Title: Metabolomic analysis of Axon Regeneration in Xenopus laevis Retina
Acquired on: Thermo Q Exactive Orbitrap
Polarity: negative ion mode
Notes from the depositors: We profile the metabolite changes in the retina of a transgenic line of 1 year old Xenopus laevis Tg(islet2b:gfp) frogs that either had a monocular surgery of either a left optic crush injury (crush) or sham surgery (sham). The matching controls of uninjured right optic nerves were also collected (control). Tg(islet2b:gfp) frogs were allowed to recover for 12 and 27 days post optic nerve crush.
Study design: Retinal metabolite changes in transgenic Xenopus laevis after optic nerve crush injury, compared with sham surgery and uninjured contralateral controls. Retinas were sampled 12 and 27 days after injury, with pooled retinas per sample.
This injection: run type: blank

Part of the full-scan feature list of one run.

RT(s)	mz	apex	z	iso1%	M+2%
303	168.8746	4.1e3	-	-	-
303	186.8828	3.5e3	-	-	-
303	450.6824	3.3e3	-	-	-
303	220.7972	2.2e3	-	-	-
303	259.8233	2.0e3	-	-	-
303	213.8022	1.7e3	-	-	-
305	414.6113	4.0e3	-	-	-
305	195.8312	1.8e3	-	-	-
307	436.5761	2.0e3	-	-	-
307	204.7987	2.0e3	-	-	-
309	156.0557	6.4e3	-	-	-
309	197.7808	5.5e3	-	-	-
309	195.7823	5.1e3	-	-	-
309	210.9311	3.3e3	-	-	-
311	200.8711	1.6e3	-	-	-
311	222.8553	1.4e3	-	-	-
315	195.7956	2.5e3	-	-	-
315	219.0901	2.2e3	-	-	-
315	195.8290	2.1e3	-	-	-
315	195.7609	1.3e3	-	-	-
318	160.8380	2.0e4	-	-	-
318	195.8400	3.9e3	-	-	-
318	199.8346	2.3e3	-	-	-
318	194.8550	2.3e3	-	-	-
318	87.7053	1.6e3	-	-	-
320	173.0842	1.7e4	-	-	-
320	162.8448	2.6e3	-	-	-
320	196.9463	2.4e3	-	-	-
320	162.8174	2.4e3	-	-	-
320	210.8416	2.0e3	-	-	-
320	197.7872	1.8e3	-	-	-
322	160.8447	1.8e4	-	-	-
322	199.8081	1.6e4	-	-	-
322	162.8417	1.5e4	-	-	-
322	105.9592	1.1e4	-	-	-
322	156.0557	6.7e3	-	-	-
322	160.8457	6.5e3	-	-	-
322	162.8430	5.9e3	-	-	-
322	125.8717	5.3e3	-	-	-
322	248.8869	5.0e3	-	-	-
